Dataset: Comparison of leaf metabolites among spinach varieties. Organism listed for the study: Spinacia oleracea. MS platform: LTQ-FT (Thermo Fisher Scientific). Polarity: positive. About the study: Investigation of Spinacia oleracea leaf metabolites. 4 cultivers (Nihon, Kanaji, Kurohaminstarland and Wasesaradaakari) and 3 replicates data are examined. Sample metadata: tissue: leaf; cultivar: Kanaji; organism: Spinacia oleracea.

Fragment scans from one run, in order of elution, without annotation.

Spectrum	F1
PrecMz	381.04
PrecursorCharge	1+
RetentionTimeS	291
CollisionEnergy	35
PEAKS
(312.00 300)
(312.99 1000)
$$$$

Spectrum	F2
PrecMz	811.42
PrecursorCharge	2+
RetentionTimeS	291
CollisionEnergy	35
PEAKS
(421.34 17)
(538.45 22)
(666.41 142)
(671.42 18)
(680.18 398)
(680.99 102)
(722.81 97)
(723.62 32)
(728.12 34)
(736.88 1000)
(737.85 56)
(780.38 16)
(788.49 149)
(789.43 26)
(793.62 70)
(794.92 15)
(994.38 31)
(995.36 34)
(1065.59 29)
(1066.45 38)
(1067.35 15)
(1164.55 44)
(1165.44 153)
(1166.54 38)
(1221.55 43)
(1222.57 86)
(1223.83 26)
(1359.77 18)
$$$$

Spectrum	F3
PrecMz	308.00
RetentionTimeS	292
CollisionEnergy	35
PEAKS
(106.26 10)
(175.12 78)
(180.15 32)
(202.07 271)
(208.13 73)
(209.12 114)
(216.02 14)
(223.07 19)
(238.01 34)
(244.05 847)
(245.02 108)
(265.97 494)
(280.02 1000)
$$$$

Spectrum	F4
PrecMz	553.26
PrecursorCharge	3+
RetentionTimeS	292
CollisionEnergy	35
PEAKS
(425.81 207)
(451.33 100)
(456.92 144)
(468.05 264)
(473.71 185)
(482.21 127)
(518.51 111)
(520.20 89)
(527.38 95)
(532.26 135)
(533.65 168)
(538.46 190)
(541.67 354)
(542.59 127)
(575.24 353)
(583.36 137)
(621.96 244)
(632.01 555)
(668.33 103)
(676.66 335)
(677.35 96)
(681.59 216)
(682.47 110)
(690.44 1000)
(691.39 171)
(701.53 281)
(733.01 303)
(747.05 137)
$$$$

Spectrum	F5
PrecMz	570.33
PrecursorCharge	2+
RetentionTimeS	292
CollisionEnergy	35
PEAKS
(408.45 25)
(440.32 16)
(448.77 12)
(449.53 16)
(482.96 55)
(491.96 65)
(505.95 69)
(527.54 12)
(539.57 78)
(541.51 1000)
(548.46 36)
(561.51 144)
(872.41 16)
$$$$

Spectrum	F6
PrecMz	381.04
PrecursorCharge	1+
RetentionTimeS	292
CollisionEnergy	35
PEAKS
(311.98 343)
(312.98 1000)
$$$$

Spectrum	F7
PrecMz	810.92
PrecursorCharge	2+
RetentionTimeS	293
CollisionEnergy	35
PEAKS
(308.22 41)
(421.30 26)
(439.28 34)
(456.17 30)
(555.32 26)
(665.98 255)
(671.23 27)
(679.99 823)
(680.88 82)
(722.56 237)
(727.95 86)
(736.32 1000)
(736.94 834)
(780.21 30)
(788.01 333)
(788.91 27)
(792.75 31)
(793.37 110)
(794.01 36)
(801.50 37)
(994.42 76)
(995.45 42)
(1065.43 127)
(1066.57 58)
(1164.49 305)
(1165.47 166)
(1221.52 156)
(1222.53 75)
$$$$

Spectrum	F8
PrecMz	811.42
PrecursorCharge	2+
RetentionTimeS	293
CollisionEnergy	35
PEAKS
(308.31 23)
(456.35 20)
(666.18 115)
(666.96 45)
(671.68 19)
(680.25 370)
(681.01 109)
(722.71 98)
(723.45 55)
(727.80 35)
(728.60 33)
(736.90 1000)
(737.85 36)
(788.31 183)
(789.24 28)
(793.67 75)
(794.50 23)
(994.52 23)
(995.50 34)
(1065.46 38)
(1066.45 68)
(1067.56 23)
(1164.59 61)
(1165.51 133)
(1166.61 56)
(1221.75 42)
(1222.68 48)
(1223.56 25)
$$$$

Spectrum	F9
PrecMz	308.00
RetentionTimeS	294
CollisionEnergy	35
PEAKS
(174.58 14)
(175.19 73)
(180.19 28)
(202.03 267)
(208.16 76)
(209.18 79)
(216.22 23)
(223.06 21)
(237.93 33)
(244.08 917)
(245.15 142)
(265.97 435)
(280.00 1000)
$$$$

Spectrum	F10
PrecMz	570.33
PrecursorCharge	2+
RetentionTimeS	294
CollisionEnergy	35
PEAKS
(408.19 24)
(440.29 35)
(449.44 18)
(482.82 35)
(483.54 16)
(491.96 49)
(505.75 50)
(506.40 24)
(539.54 66)
(541.50 1000)
(548.38 22)
(561.48 146)
(872.39 14)
$$$$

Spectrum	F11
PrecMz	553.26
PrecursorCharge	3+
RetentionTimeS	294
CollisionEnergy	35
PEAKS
(240.31 208)
(425.73 445)
(454.18 218)
(455.11 419)
(489.12 303)
(504.71 217)
(520.04 614)
(526.02 469)
(529.53 374)
(532.44 546)
(534.02 522)
(536.27 679)
(539.31 592)
(542.26 591)
(575.32 556)
(579.96 220)
(587.79 280)
(593.39 287)
(623.40 290)
(631.86 1000)
(664.71 352)
(676.22 182)
(681.95 294)
(691.02 395)
(747.07 265)
(820.94 423)
(1049.19 224)
(1157.82 195)
$$$$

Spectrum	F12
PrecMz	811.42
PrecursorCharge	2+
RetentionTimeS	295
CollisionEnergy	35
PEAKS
(308.19 16)
(421.25 15)
(538.30 16)
(658.56 15)
(666.38 183)
(680.25 449)
(681.04 79)
(722.72 137)
(723.49 33)
(728.09 55)
(736.91 1000)
(788.33 133)
(789.03 58)
(793.25 38)
(794.00 58)
(802.11 27)
(994.48 27)
(995.46 31)
(1065.57 39)
(1066.41 47)
(1067.45 17)
(1137.64 13)
(1164.53 66)
(1165.55 141)
(1166.56 48)
(1221.50 23)
(1222.53 70)
(1223.64 21)
$$$$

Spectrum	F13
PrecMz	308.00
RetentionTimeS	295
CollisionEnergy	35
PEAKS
(174.31 11)
(175.09 83)
(180.12 39)
(202.11 285)
(208.12 89)
(209.21 106)
(216.10 15)
(223.10 23)
(238.03 32)
(244.08 957)
(245.13 144)
(265.98 537)
(280.09 1000)
$$$$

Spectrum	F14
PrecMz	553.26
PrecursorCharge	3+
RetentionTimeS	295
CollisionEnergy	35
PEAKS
(425.68 246)
(426.46 171)
(451.32 274)
(457.18 487)
(461.03 183)
(466.32 190)
(467.69 175)
(481.08 244)
(519.67 234)
(529.41 206)
(533.84 470)
(538.48 318)
(541.84 751)
(547.50 539)
(575.37 607)
(621.79 430)
(622.95 262)
(630.55 177)
(632.03 1000)
(633.06 191)
(676.53 605)
(677.51 208)
(681.74 323)
(690.30 991)
(690.95 946)
(701.56 449)
(724.61 219)
(733.11 481)
$$$$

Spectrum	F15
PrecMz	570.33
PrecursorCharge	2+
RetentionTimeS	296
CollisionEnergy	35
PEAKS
(408.23 16)
(440.38 23)
(449.03 26)
(482.84 36)
(483.45 12)
(491.76 32)
(492.37 19)
(505.77 50)
(506.43 25)
(539.33 44)
(539.94 35)
(541.50 1000)
(548.25 33)
(561.55 137)
(872.47 15)
$$$$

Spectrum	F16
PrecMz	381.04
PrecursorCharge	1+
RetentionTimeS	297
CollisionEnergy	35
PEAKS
(311.98 316)
(312.97 1000)
$$$$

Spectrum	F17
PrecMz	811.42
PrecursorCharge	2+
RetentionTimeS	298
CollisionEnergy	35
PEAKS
(308.12 31)
(456.30 19)
(538.19 23)
(657.63 20)
(666.35 161)
(679.83 108)
(680.48 515)
(722.76 174)
(723.54 40)
(727.99 45)
(736.43 256)
(737.07 1000)
(737.90 31)
(788.26 156)
(788.96 89)
(793.28 54)
(793.90 84)
(801.85 21)
(995.56 26)
(1065.55 37)
(1066.51 80)
(1067.51 19)
(1164.66 101)
(1165.52 152)
(1166.55 52)
(1221.53 51)
(1222.57 74)
(1223.72 25)
$$$$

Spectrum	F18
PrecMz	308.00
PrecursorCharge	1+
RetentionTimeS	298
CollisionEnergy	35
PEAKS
(175.04 89)
(180.20 36)
(202.10 281)
(208.11 78)
(209.18 103)
(216.08 28)
(223.04 21)
(237.98 33)
(244.05 865)
(245.09 131)
(265.93 507)
(280.08 1000)
$$$$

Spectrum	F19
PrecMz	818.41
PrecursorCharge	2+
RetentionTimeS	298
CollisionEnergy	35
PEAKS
(472.20 125)
(571.25 76)
(642.38 82)
(666.03 225)
(680.00 824)
(688.15 99)
(722.40 125)
(723.04 78)
(727.51 96)
(736.34 903)
(736.96 309)
(744.11 191)
(744.83 101)
(777.45 247)
(778.19 595)
(786.33 1000)
(786.95 568)
(800.71 111)
(801.38 210)
(994.45 136)
(1065.45 245)
(1066.57 87)
(1136.61 78)
(1164.52 721)
(1165.53 295)
(1221.51 197)
(1222.52 88)
(1358.60 130)
$$$$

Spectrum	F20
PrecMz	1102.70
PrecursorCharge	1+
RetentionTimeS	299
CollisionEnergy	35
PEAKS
(339.26 91)
(372.30 52)
(485.25 189)
(486.20 202)
(535.43 37)
(599.37 52)
(607.23 122)
(608.31 129)
(633.23 38)
(637.07 34)
(638.26 66)
(647.31 264)
(648.30 282)
(665.28 685)
(666.28 1000)
(745.63 47)
(746.39 58)
(811.51 35)
(834.33 46)
(860.43 44)
(874.45 52)
(892.42 118)
(893.36 78)
(971.47 97)
(989.32 33)
(1044.38 314)
(1074.61 51)
(1084.60 432)
$$$$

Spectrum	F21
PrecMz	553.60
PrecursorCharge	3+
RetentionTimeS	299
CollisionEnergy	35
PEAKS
(302.19 207)
(426.12 284)
(451.55 302)
(456.90 393)
(466.14 288)
(473.74 283)
(481.23 587)
(526.80 197)
(528.12 292)
(533.34 293)
(538.44 496)
(541.51 318)
(542.50 256)
(575.19 264)
(575.86 252)
(621.96 542)
(622.70 338)
(630.42 230)
(631.91 808)
(668.49 407)
(676.55 1000)
(677.39 225)
(681.93 272)
(690.32 522)
(691.07 875)
(733.40 509)
(746.69 246)
(747.60 236)
$$$$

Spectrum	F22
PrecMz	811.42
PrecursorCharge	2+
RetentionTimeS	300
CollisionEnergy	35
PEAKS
(308.15 19)
(440.24 17)
(629.29 16)
(666.18 157)
(666.91 16)
(672.33 17)
(680.33 605)
(681.34 46)
(682.37 26)
(723.03 158)
(727.74 38)
(728.45 21)
(736.44 227)
(737.04 1000)
(738.01 27)
(788.28 163)
(788.91 73)
(793.67 157)
(994.40 22)
(995.51 43)
(1065.52 36)
(1066.49 57)
(1164.49 77)
(1165.51 146)
(1166.63 52)
(1221.71 36)
(1222.61 85)
(1223.50 22)
$$$$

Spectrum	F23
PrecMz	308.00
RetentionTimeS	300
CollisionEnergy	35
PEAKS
(175.03 67)
(180.07 43)
(202.10 304)
(208.08 88)
(209.13 74)
(216.13 29)
(222.98 18)
(237.97 36)
(244.09 926)
(245.15 147)
(266.03 498)
(280.01 1000)
$$$$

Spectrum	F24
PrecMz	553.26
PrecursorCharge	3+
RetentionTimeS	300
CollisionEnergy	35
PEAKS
(425.68 193)
(451.59 249)
(457.32 309)
(466.30 175)
(468.09 112)
(473.65 109)
(481.56 152)
(504.66 139)
(528.04 125)
(529.47 170)
(533.53 192)
(538.43 152)
(541.74 260)
(575.38 363)
(621.91 212)
(632.06 614)
(676.33 235)
(677.16 303)
(680.32 110)
(681.50 137)
(682.42 115)
(690.47 1000)
(691.36 137)
(701.25 250)
(702.11 155)
(732.85 119)
(733.66 152)
(747.02 228)
$$$$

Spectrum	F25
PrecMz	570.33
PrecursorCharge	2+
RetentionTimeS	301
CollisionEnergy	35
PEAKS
(408.45 32)
(440.10 13)
(449.05 25)
(483.00 56)
(491.78 33)
(492.44 16)
(506.01 60)
(527.50 12)
(539.60 70)
(541.52 1000)
(548.44 21)
(561.52 114)
(872.44 16)
$$$$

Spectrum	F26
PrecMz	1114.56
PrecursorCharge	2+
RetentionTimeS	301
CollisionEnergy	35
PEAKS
(820.34 391)
(830.73 1000)
(1044.29 510)
(1098.29 221)
$$$$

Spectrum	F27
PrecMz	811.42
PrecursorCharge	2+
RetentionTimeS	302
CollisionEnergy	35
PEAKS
(439.12 23)
(456.32 20)
(666.39 164)
(671.75 24)
(679.76 80)
(680.48 542)
(681.35 26)
(722.84 109)
(723.50 46)
(727.59 20)
(728.51 29)
(736.77 1000)
(737.45 291)
(788.37 160)
(789.02 45)
(793.69 83)
(794.46 23)
(801.93 20)
(995.40 41)
(1065.46 51)
(1066.47 76)
(1067.51 25)
(1164.60 103)
(1165.58 153)
(1166.65 60)
(1221.61 28)
(1222.70 91)
(1359.63 19)
$$$$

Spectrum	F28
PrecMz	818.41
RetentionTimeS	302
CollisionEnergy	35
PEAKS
(308.13 48)
(415.27 28)
(442.01 33)
(454.95 70)
(472.17 57)
(533.88 29)
(571.43 73)
(642.36 48)
(665.76 70)
(666.38 58)
(667.12 30)
(673.63 47)
(679.96 667)
(688.01 82)
(722.49 138)
(727.52 41)
(736.35 488)
(736.97 196)
(744.35 170)
(768.83 23)
(777.77 440)
(778.50 138)
(786.56 1000)
(787.48 26)
(796.06 25)
(800.71 56)
(801.37 140)
(808.49 73)
$$$$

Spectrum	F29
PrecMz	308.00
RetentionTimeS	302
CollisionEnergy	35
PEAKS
(106.22 14)
(175.08 89)
(180.07 41)
(202.02 275)
(208.14 84)
(209.15 88)
(216.04 25)
(223.10 27)
(238.07 34)
(244.07 905)
(245.08 116)
(265.99 508)
(279.98 1000)
$$$$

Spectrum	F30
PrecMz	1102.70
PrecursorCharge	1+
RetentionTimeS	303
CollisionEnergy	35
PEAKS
(339.20 29)
(340.15 29)
(373.36 30)
(485.32 124)
(486.33 150)
(487.25 28)
(504.26 49)
(505.32 35)
(514.39 40)
(536.26 69)
(598.43 52)
(607.28 89)
(608.29 79)
(647.36 264)
(648.28 316)
(665.27 688)
(666.27 1000)
(713.27 27)
(834.21 52)
(835.08 27)
(891.29 29)
(892.21 111)
(893.14 120)
(971.23 34)
(973.14 25)
(989.48 53)
(1044.34 244)
(1084.55 333)
$$$$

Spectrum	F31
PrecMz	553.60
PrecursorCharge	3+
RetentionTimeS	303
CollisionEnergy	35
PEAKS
(426.04 270)
(457.05 359)
(473.92 267)
(481.17 232)
(489.27 315)
(527.43 296)
(529.54 219)
(532.99 193)
(533.88 436)
(538.44 262)
(541.91 609)
(566.66 201)
(575.41 722)
(621.98 281)
(623.08 176)
(630.70 183)
(632.14 584)
(639.08 160)
(668.05 183)
(676.47 652)
(678.01 202)
(681.64 204)
(690.21 1000)
(690.92 819)
(701.61 317)
(733.11 241)
(746.83 350)
(747.98 169)
$$$$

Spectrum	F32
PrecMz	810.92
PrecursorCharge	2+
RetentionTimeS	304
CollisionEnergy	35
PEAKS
(308.32 25)
(421.27 25)
(439.15 26)
(456.15 30)
(538.26 45)
(666.23 279)
(679.80 466)
(680.45 476)
(688.48 22)
(722.56 230)
(723.39 31)
(727.63 74)
(728.36 62)
(736.31 1000)
(736.96 770)
(788.06 330)
(793.16 127)
(794.20 29)
(994.41 82)
(1065.42 130)
(1066.38 83)
(1147.33 28)
(1164.51 289)
(1165.54 135)
(1166.59 34)
(1221.58 132)
(1222.55 70)
(1358.68 26)
$$$$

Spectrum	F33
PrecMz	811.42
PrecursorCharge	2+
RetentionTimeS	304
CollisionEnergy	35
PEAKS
(308.21 24)
(539.38 17)
(666.17 129)
(671.34 22)
(679.95 272)
(680.58 345)
(722.77 110)
(723.49 25)
(727.78 40)
(728.49 28)
(736.74 1000)
(737.52 163)
(788.27 151)
(788.94 52)
(793.28 48)
(794.02 73)
(801.75 30)
(994.48 32)
(995.32 23)
(1065.37 44)
(1066.42 63)
(1067.49 17)
(1164.62 107)
(1165.54 122)
(1166.57 49)
(1221.55 36)
(1222.60 72)
(1223.52 18)
$$$$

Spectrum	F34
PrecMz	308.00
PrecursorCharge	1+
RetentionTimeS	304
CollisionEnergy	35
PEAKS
(106.19 11)
(175.11 87)
(180.19 34)
(202.01 310)
(208.11 97)
(209.13 111)
(216.11 31)
(223.04 24)
(238.04 29)
(244.07 962)
(245.16 128)
(265.97 520)
(279.99 1000)
$$$$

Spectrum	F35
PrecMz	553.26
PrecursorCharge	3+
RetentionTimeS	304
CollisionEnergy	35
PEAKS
(425.88 185)
(451.50 256)
(473.65 282)
(481.21 238)
(489.96 158)
(498.16 171)
(528.12 252)
(532.20 170)
(533.62 349)
(538.17 316)
(538.99 212)
(541.95 580)
(575.48 689)
(621.73 235)
(622.58 344)
(630.27 163)
(631.99 1000)
(632.93 175)
(668.04 164)
(676.57 557)
(682.05 294)
(690.17 787)
(690.91 963)
(701.68 322)
(702.44 162)
(733.38 230)
(747.11 331)
(820.93 171)
$$$$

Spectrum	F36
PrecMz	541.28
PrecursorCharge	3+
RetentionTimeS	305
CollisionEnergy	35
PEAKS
(404.88 14)
(456.23 21)
(474.90 11)
(482.10 22)
(491.33 111)
(497.68 43)
(509.67 89)
(524.90 12)
(525.63 40)
(582.98 24)
(626.26 17)
(680.05 53)
(736.50 1000)
(737.44 17)
(1065.44 11)
$$$$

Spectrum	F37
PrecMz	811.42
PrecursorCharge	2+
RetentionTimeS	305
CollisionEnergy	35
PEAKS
(308.18 24)
(665.87 83)
(666.56 110)
(680.18 510)
(680.87 157)
(722.75 140)
(723.46 28)
(727.71 40)
(728.40 38)
(736.70 1000)
(737.37 210)
(738.06 35)
(780.16 22)
(788.26 177)
(789.02 58)
(793.56 123)
(794.54 26)
(801.79 31)
(994.41 41)
(995.43 43)
(1065.52 50)
(1066.45 62)
(1164.50 98)
(1165.50 197)
(1166.51 47)
(1221.58 47)
(1222.52 83)
(1223.62 22)
$$$$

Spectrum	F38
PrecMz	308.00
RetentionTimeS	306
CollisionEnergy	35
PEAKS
(106.25 12)
(175.02 90)
(180.17 31)
(202.07 311)
(208.19 77)
(209.13 94)
(216.18 24)
(223.02 20)
(238.04 32)
(244.11 909)
(245.18 129)
(266.04 483)
(280.00 1000)
$$$$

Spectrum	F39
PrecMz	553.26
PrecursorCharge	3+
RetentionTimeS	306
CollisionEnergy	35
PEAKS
(426.05 167)
(451.50 503)
(457.35 94)
(460.90 95)
(490.19 97)
(508.66 84)
(526.48 86)
(532.20 184)
(533.42 226)
(541.55 200)
(542.25 274)
(575.29 303)
(583.43 93)
(621.99 359)
(623.21 130)
(631.86 248)
(632.70 95)
(668.31 148)
(669.19 91)
(676.46 392)
(677.62 94)
(690.54 1000)
(691.59 209)
(701.42 129)
(702.12 117)
(724.15 134)
(732.68 106)
(821.10 96)
$$$$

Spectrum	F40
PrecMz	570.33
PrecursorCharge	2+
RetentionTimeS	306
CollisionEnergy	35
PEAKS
(307.19 11)
(408.50 41)
(440.23 29)
(449.08 40)
(483.04 94)
(492.04 55)
(505.73 87)
(506.35 34)
(514.37 12)
(539.51 88)
(541.29 1000)
(541.93 540)
(548.17 18)
(548.84 13)
(561.35 137)
(561.96 47)
(872.38 16)
$$$$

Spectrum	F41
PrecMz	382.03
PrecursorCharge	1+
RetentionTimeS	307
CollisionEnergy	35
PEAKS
(312.06 11)
(313.88 1000)
$$$$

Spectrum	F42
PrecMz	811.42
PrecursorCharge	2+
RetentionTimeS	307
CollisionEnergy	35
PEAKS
(308.12 28)
(456.16 16)
(666.16 89)
(666.89 61)
(680.39 531)
(681.36 34)
(722.73 81)
(723.42 59)
(727.56 17)
(728.21 31)
(736.90 1000)
(737.91 69)
(788.29 131)
(788.92 78)
(793.30 43)
(794.10 57)
(802.03 18)
(994.36 30)
(995.45 29)
(1065.51 47)
(1066.36 56)
(1067.54 26)
(1164.43 68)
(1165.48 164)
(1166.62 44)
(1221.78 37)
(1222.54 73)
(1223.45 26)
$$$$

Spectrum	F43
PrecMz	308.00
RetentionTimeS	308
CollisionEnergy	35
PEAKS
(175.17 77)
(180.08 35)
(202.08 232)
(208.08 67)
(209.13 90)
(216.16 19)
(222.97 14)
(238.06 21)
(244.09 834)
(245.07 128)
(266.04 457)
(280.05 1000)
$$$$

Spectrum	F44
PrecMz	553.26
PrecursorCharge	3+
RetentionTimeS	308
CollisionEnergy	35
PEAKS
(425.66 91)
(451.67 105)
(456.99 118)
(460.80 113)
(481.33 107)
(519.68 105)
(527.87 234)
(530.17 121)
(538.29 150)
(539.60 91)
(541.20 122)
(541.86 260)
(542.48 85)
(566.65 98)
(575.44 349)
(613.07 81)
(621.87 269)
(632.14 383)
(668.38 124)
(676.30 207)
(677.28 84)
(681.74 233)
(690.51 1000)
(691.39 83)
(701.29 109)
(702.14 122)
(733.07 273)
(746.92 101)
$$$$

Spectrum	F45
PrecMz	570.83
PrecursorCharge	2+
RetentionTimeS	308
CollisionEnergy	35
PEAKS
(408.24 11)
(408.84 13)
(440.40 24)
(449.02 22)
(482.96 32)
(491.77 32)
(492.54 25)
(505.99 83)
(514.84 14)
(539.53 66)
(541.52 1000)
(542.36 108)
(548.27 12)
(556.45 12)
(561.59 140)
(562.46 11)
$$$$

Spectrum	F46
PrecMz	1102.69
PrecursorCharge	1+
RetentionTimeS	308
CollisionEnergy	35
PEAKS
(339.21 42)
(357.23 34)
(373.30 37)
(485.41 164)
(486.35 161)
(487.38 42)
(504.17 33)
(505.12 35)
(598.07 42)
(607.18 70)
(608.32 65)
(632.28 52)
(647.29 146)
(648.35 378)
(665.22 615)
(666.27 1000)
(731.48 40)
(746.45 33)
(860.50 47)
(874.66 48)
(892.20 112)
(893.15 116)
(971.42 100)
(989.62 97)
(1044.39 283)
(1074.57 67)
(1084.03 53)
(1084.69 423)
$$$$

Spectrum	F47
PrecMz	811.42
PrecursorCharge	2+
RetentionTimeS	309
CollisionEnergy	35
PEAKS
(308.19 33)
(439.14 21)
(456.15 18)
(665.91 75)
(666.56 83)
(680.13 526)
(680.92 98)
(722.76 121)
(723.56 37)
(727.67 35)
(728.42 31)
(736.68 1000)
(737.38 217)
(788.40 259)
(793.24 68)
(794.05 35)
(801.73 27)
(994.44 27)
(995.44 25)
(1065.36 45)
(1066.46 83)
(1067.46 25)
(1164.52 149)
(1165.47 161)
(1166.50 39)
(1221.54 53)
(1222.52 60)
(1223.64 21)
$$$$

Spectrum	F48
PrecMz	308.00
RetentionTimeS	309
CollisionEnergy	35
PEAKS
(174.99 81)
(180.17 36)
(202.08 298)
(208.16 80)
(209.21 85)
(216.05 33)
(223.10 22)
(237.80 26)
(244.04 851)
(245.13 119)
(265.96 443)
(280.02 1000)
$$$$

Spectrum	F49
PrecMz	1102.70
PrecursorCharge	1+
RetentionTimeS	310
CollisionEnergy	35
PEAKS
(339.09 65)
(357.45 35)
(391.18 47)
(485.11 108)
(486.32 137)
(504.39 35)
(514.32 26)
(515.21 35)
(599.47 40)
(607.41 128)
(608.60 62)
(632.15 34)
(647.40 206)
(648.28 204)
(665.21 483)
(666.35 1000)
(713.51 43)
(745.50 59)
(746.40 78)
(860.37 42)
(892.41 99)
(893.21 67)
(971.41 88)
(989.22 28)
(1043.84 120)
(1044.59 104)
(1074.61 41)
(1084.54 593)
$$$$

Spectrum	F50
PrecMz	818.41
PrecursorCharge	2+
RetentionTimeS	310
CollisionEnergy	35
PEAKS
(472.25 79)
(665.98 192)
(679.76 406)
(680.38 246)
(687.59 100)
(688.28 67)
(722.27 111)
(722.92 60)
(727.61 52)
(735.98 67)
(736.58 754)
(744.22 115)
(744.93 77)
(777.76 264)
(778.57 127)
(786.53 1000)
(800.76 74)
(801.53 71)
(808.41 71)
(994.40 123)
(995.50 53)
(1065.51 193)
(1066.51 65)
(1164.49 495)
(1165.48 173)
(1221.57 127)
(1222.53 69)
(1358.50 60)
$$$$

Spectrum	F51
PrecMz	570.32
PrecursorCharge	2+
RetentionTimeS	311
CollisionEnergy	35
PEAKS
(408.33 32)
(440.39 20)
(448.70 14)
(449.36 18)
(482.95 49)
(491.83 39)
(506.04 84)
(527.43 12)
(539.55 69)
(541.48 1000)
(548.38 17)
(561.52 144)
(872.35 13)
$$$$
